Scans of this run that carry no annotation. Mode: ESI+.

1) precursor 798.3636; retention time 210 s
798.3647:559
780.3506:58
613.2676:69
612.2834:166
594.2485:61
555.2396:57
512.2515:64
511.2487:276
455.2310:228
454.2285:999
442.1924:114
426.1949:62
424.1838:73
357.1750:163
345.1394:54
327.1274:53
325.1489:69
284.1217:104
268.1276:80
244.1294:68
187.1064:98
155.0813:62

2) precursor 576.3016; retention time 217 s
576.3016:118
574.3158:41
573.3129:122
500.2358:96
420.2210:56
419.7191:131
405.7221:79
391.1710:46
364.1795:52
363.1767:293
315.1686:184
314.1697:999
266.1239:237
259.1344:64
249.0975:57
235.1180:183
218.1205:57
217.1173:529
195.1117:41
183.1486:56
155.0919:85
110.0713:80

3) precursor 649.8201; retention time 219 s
649.8198:208
647.3306:27
647.2727:45
573.3124:62
541.7651:42
493.7390:64
493.2377:133
479.7409:27
479.2406:52
436.6950:46
413.1595:91
388.6708:64
388.1685:167
363.1764:48
315.1730:169
314.1699:999
285.1011:84
235.1173:35
221.1021:31
218.1209:34
217.1174:296
195.1121:29

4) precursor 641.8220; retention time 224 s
641.8226:140
631.2767:42
574.3168:28
573.3130:85
533.7654:40
485.7418:49
485.2405:100
471.2385:47
428.6970:38
397.1648:144
391.1715:33
380.6726:65
380.1712:126
363.1765:95
315.1735:161
314.1697:999
269.1055:170
266.1235:37
235.1181:62
218.1209:36
217.1172:343
195.1122:32

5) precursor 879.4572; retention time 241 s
879.4573:978
722.3896:57
721.3880:151
693.3565:78
524.2891:35
523.2865:112
512.2535:132
511.2501:541
505.2764:46
495.2907:39
456.2344:35
455.2318:231
454.2285:999
426.2315:36
357.1755:122
341.2176:43
325.1488:49
268.1280:51
256.1286:35
187.1071:50
183.1482:35
155.0807:67

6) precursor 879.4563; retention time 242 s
879.4583:824
722.3898:55
721.3877:130
693.3564:83
523.2863:124
512.2527:144
511.2497:529
505.2751:44
495.2879:40
455.2322:242
454.2287:999
426.2316:44
408.2203:42
357.1766:149
341.2176:48
325.1516:57
268.1294:60
256.1283:45
244.1276:80
187.1066:69
155.0811:94
127.0862:44

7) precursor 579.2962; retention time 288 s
535.2199:30
534.2194:107
440.2480:39
419.1913:32
373.1719:33
320.1601:84
309.1432:88
256.1287:36
245.1271:40
230.1570:141
229.1536:999
217.1328:45
212.1021:109
211.1439:32
185.1641:70
185.0909:32
183.1486:68
169.0963:42
167.0804:54
155.0807:50
141.1020:29
120.0805:38

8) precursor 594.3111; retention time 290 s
584.3249:101
583.3218:222
455.2644:210
365.2186:116
343.1855:69
342.1805:215
337.2228:123
317.1433:210
279.1696:76
246.1162:132
245.1128:999
235.1433:113
230.1124:213
229.1543:105
217.1300:101
217.0811:155
215.1400:99
212.1027:129
211.1435:85
183.1484:122
136.0756:114
120.0796:92

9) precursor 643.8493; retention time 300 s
634.3931:134
584.3269:116
583.3234:324
505.2313:160
455.2631:135
438.2705:120
344.1806:273
342.1813:96
326.2019:75
325.1868:135
310.2114:72
279.1360:148
245.1286:170
244.1287:999
229.1536:146
227.1023:230
226.1182:100
211.1434:96
199.1079:79
197.1275:77
166.0528:238
147.0764:108

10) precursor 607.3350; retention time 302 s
594.3246:72
581.3443:37
408.1902:31
399.2002:49
376.2212:39
366.2213:35
365.2172:176
338.2259:44
337.2220:206
261.1231:31
252.1334:50
245.1279:68
231.1161:102
230.1127:999
217.1325:61
213.1590:130
213.0862:115
185.1640:108
183.1486:77
155.0816:44
136.0751:72
133.0602:33

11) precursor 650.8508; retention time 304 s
609.3383:96
595.3282:45
594.3256:139
581.3411:36
463.2558:47
399.2008:42
366.2198:38
365.2172:175
338.2238:40
337.2213:187
301.1941:37
300.1903:244
252.1338:40
245.1264:50
231.1155:102
230.1126:999
217.1323:38
213.0854:88
201.1224:260
183.1481:62
173.1270:106
155.0810:35

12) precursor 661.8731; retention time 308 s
593.3665:31
584.3256:76
583.3241:185
555.3284:29
497.3157:47
496.3124:173
472.2923:31
455.2649:69
398.2469:30
397.2429:128
355.1609:37
345.7116:32
342.1808:60
298.1753:67
297.1875:35
296.1963:34
246.1157:115
245.1124:999
242.1493:29
229.1542:28
197.1281:30
148.0607:28

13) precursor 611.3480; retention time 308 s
584.3257:67
583.3233:194
555.3293:40
492.3170:57
472.2900:41
456.2676:30
455.2645:115
427.2690:42
395.2640:94
367.2690:29
355.1597:48
342.1802:98
297.1985:31
296.1956:178
295.1879:49
246.1158:122
245.1124:999
242.1496:27
209.0915:32
197.1278:132
169.1334:58
148.0596:29

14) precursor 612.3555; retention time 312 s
584.3262:279
583.3238:758
555.3292:125
486.2701:117
472.2912:149
456.2662:106
455.2648:318
395.2646:105
345.1837:165
344.1810:999
342.1798:268
326.1711:116
298.2122:193
296.1957:160
245.1131:752
229.1172:179
227.1022:516
200.1447:131
199.1437:976
199.1070:292
197.1277:157
171.1487:431

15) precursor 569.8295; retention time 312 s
555.3285:104
486.2694:103
472.2927:175
456.2688:141
455.2641:317
427.2711:122
358.1986:321
342.1814:318
246.1177:120
245.1139:999
244.1305:152
243.1325:105
229.1537:283
227.1030:308
217.1338:120
213.1586:297
211.1422:132
199.1434:146
199.1073:216
185.1641:214
171.1481:244
120.0807:118

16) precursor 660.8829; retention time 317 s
584.3260:106
583.3235:300
555.3286:51
492.3184:68
472.2902:54
455.2642:135
395.2645:167
367.2695:54
345.1834:168
344.1806:999
342.1805:108
326.1699:66
297.2001:51
296.1958:309
295.1888:61
247.1280:78
229.1178:123
228.1046:49
227.1021:422
199.1071:199
197.1277:194
169.1332:83

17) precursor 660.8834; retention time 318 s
584.3254:127
583.3241:319
555.3293:70
492.3171:80
472.2893:72
455.2635:177
395.2635:146
367.2698:57
345.1848:190
344.1805:999
342.1800:140
326.1707:63
297.1997:61
296.1960:309
247.1271:91
245.1144:197
229.1170:117
228.1058:59
227.1023:460
199.1069:234
197.1280:210
169.1328:105

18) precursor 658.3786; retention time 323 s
638.3490:39
584.3262:73
583.3230:198
531.2993:114
530.2968:406
486.2709:39
472.2922:50
455.2642:89
427.2692:41
399.2038:39
376.2220:92
342.1802:114
332.1429:42
302.1491:100
246.1169:70
245.1129:585
230.1566:120
229.1537:999
211.1429:46
183.1486:40
155.0811:112
120.0803:46

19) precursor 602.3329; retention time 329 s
474.2787:22
473.2756:75
377.2250:16
376.2226:46
246.1294:16
245.1274:105
231.1589:11
230.1566:118
229.1534:999
218.1362:24
217.1325:169
211.1434:12
183.1481:36
130.0645:34

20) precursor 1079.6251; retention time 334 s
926.4975:295
853.4852:310
852.4883:664
849.4536:325
848.4515:829
827.4296:243
654.3518:171
639.3533:235
638.3531:472
583.3234:422
473.2753:999
440.2505:607
428.2132:158
360.1870:222
345.1826:160
344.1792:684
326.2065:291
245.1130:718
244.1288:459
230.1128:276
229.1541:505
215.1373:193

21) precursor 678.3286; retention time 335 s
647.3018:142
583.3220:133
535.2211:60
534.2172:277
516.2055:79
440.2493:261
395.2616:61
344.1813:58
341.1803:60
314.1482:62
296.1942:91
270.1076:93
246.1188:108
245.1125:784
244.1283:160
230.1565:111
229.1534:999
212.1019:181
199.0705:159
185.0901:59
167.0807:58
130.0642:107

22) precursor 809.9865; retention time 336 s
751.4330:42
638.3503:27
573.3500:30
572.3409:62
475.2790:44
474.2774:332
473.2744:999
377.2241:23
376.2223:78
360.1915:47
344.1788:33
343.1853:20
342.1801:60
279.1675:23
245.1191:35
244.1267:32
230.1126:32
229.1543:60
217.1258:20
211.1438:28
195.1122:19
183.1463:21

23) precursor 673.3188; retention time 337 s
670.4107:15
583.3229:22
430.1971:16
342.1814:19
341.1813:19
296.1939:25
268.1361:42
267.1326:231
246.1262:15
245.1232:131
244.1278:999
233.1238:23
229.1538:42
227.1018:64
226.1175:25
217.1311:17
197.1283:33
183.1483:17
147.0758:149
130.0636:20
130.0493:16
120.0803:19

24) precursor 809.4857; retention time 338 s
751.4334:32
638.3455:37
573.3446:30
572.3457:44
475.2835:44
474.2769:304
473.2751:999
376.2193:100
361.1941:27
360.1878:89
344.1774:39
342.1783:62
316.1273:54
245.1222:40
244.1271:73
230.1556:28
230.1121:72
229.1542:149
217.1330:27
215.1378:31
213.1209:36
211.1408:28

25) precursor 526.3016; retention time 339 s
526.3006:186
455.2627:269
427.2701:143
413.2162:285
395.2283:379
342.1798:299
313.1742:101
312.1695:451
284.1764:130
267.1436:114
246.1153:136
245.1123:999
229.1540:511
227.1535:388
225.1581:134
217.1340:100
215.1394:446
197.1633:234
195.1127:102
181.0955:123
171.0914:227
120.0812:163

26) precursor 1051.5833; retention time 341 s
1051.5841:219
829.4337:99
828.4309:383
827.4305:999
808.4788:140
807.4764:286
679.4153:88
585.3271:85
584.3257:351
583.3239:937
555.3270:114
456.2671:84
455.2639:303
373.1722:101
360.1919:82
344.1805:126
342.1782:203
245.1143:297
244.1288:68
230.1122:66
229.1543:136
225.1599:164

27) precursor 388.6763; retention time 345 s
383.1912:45
366.1703:27
341.1525:72
340.1483:545
312.1534:57
300.1553:28
294.1423:30
229.1167:58
226.1271:52
225.1229:447
207.1137:29
204.1047:81
203.1011:999
198.1308:112
197.1273:869
187.0700:57
185.0911:100
159.0750:74
137.0786:67
136.0749:740
129.0648:28
116.0704:29

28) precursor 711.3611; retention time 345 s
699.3903:77
698.3876:177
674.3437:83
673.3375:187
617.3295:92
599.3174:117
575.2833:62
526.2671:80
440.2494:59
429.2146:224
428.2131:999
419.2280:64
391.2330:76
331.1607:239
323.1699:199
296.1604:74
278.1489:78
268.1638:59
229.1535:169
226.1170:100
212.1385:80
120.0803:66

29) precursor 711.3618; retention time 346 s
699.3911:72
698.3868:179
674.3401:74
673.3381:234
617.3294:96
599.3185:146
575.2828:56
526.2682:93
429.2149:229
428.2127:999
419.2289:61
395.2264:57
391.2336:80
385.6976:61
331.1596:228
323.1705:217
296.1603:61
278.1492:85
229.1538:159
226.1172:104
212.1392:92
120.0804:55

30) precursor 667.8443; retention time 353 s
665.3295:39
617.3253:59
599.3191:94
526.2683:68
488.2508:55
419.2280:59
395.2245:37
391.2351:65
377.2191:32
342.1826:158
341.1808:999
296.1591:72
278.1475:75
268.1628:47
245.1307:141
244.1283:558
230.1146:46
229.1529:102
209.0927:59
195.1112:49
147.0751:52
120.0808:83

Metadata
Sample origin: Staphylococcus aureus
MS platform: maXis
Preparation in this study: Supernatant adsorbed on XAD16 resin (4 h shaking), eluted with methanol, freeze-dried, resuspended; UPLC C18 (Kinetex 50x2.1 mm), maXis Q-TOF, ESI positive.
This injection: strain: JE2; treatment: monoculture; setting: anaerobic culture; medium: BHI liquid medium; material: culture supernatant XAD16 extract; method: C18 reversed phase, ESI positive, maXis Q-TOF
Study: C.acnes and S.aureus BHI coculture Pos XAD
Tags: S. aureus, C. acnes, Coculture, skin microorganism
